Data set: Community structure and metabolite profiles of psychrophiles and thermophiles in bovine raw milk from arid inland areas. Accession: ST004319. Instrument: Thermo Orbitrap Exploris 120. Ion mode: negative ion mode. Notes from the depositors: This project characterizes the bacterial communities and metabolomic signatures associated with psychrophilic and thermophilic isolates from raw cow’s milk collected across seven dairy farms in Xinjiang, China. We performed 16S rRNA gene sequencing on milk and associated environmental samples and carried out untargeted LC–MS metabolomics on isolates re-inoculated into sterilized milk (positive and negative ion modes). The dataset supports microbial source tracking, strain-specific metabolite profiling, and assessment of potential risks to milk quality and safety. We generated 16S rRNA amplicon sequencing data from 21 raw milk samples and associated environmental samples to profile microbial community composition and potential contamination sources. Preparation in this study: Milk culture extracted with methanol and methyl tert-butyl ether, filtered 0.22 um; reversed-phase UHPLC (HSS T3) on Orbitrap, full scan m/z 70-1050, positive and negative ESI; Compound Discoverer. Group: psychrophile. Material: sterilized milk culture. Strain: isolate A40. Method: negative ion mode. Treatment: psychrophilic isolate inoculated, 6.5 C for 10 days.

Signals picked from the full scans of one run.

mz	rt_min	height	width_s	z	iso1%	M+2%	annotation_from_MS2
117.9292	0.03	3.4e5	2	-	-	-
117.9294	0.09	3.5e5	2	-	-	-
116.9291	0.11	3.1e6	2	-	-	-
117.9292	0.12	3.8e5	4	-	-	-
116.9291	0.15	3.2e6	4	1	11	-
117.9292	0.21	3.8e5	7	1	9	-
116.9290	0.26	3.2e6	5	-	-	-
117.9292	0.31	3.6e5	7	-	-	-
116.9290	0.35	2.8e6	2	1	0	-
117.9294	0.41	2.9e5	1	-	-	-
116.9290	0.43	2.7e6	3	-	-	-
117.9291	0.54	3.0e5	2	-	-	-
116.9290	0.55	2.5e6	3	-	-	-
117.9294	0.57	2.8e5	1	-	-	-
116.9290	0.60	2.4e6	3	-	-	-
116.9291	0.65	2.3e6	4	-	-	-
134.8952	0.71	3.6e6	1	-	-	-
236.9170	0.72	1.1e6	1	-	-	-
290.9046	0.72	1.0e6	1	-	-	-
135.8953	0.72	8.3e5	1	-	-	-
292.9013	0.72	4.8e5	1	-	-	-
212.9275	0.72	3.5e5	2	-	-	-
238.9133	0.72	2.6e5	1	-	-	-
213.8806	0.72	2.4e5	1	-	-	-
134.8952	0.72	7.2e6	2	-	-	-
164.8398	0.72	2.5e6	1	-	-	-
162.8431	0.72	1.9e6	1	-	-	-
166.8362	0.72	1.4e6	1	-	-	-
128.0359	0.72	1.2e6	1	1	5	-	C5H6NO3-
330.9203	0.72	9.6e5	1	1	22	45
191.0569	0.72	9.6e5	1	1	8	-	C7H11O6-
198.9550	0.72	6.3e5	1	-	-	-
176.9499	0.72	5.6e5	1	-	-	-
258.8382	0.72	5.4e5	1	-	-	-
252.9426	0.72	4.4e5	1	-	-	-
168.8327	0.72	4.1e5	1	-	-	-
256.8372	0.72	4.0e5	1	-	-	-
256.0949	0.72	3.7e5	1	-	-	-
252.8391	0.72	3.2e5	1	-	-	-
276.9328	0.72	3.2e5	1	-	-	-
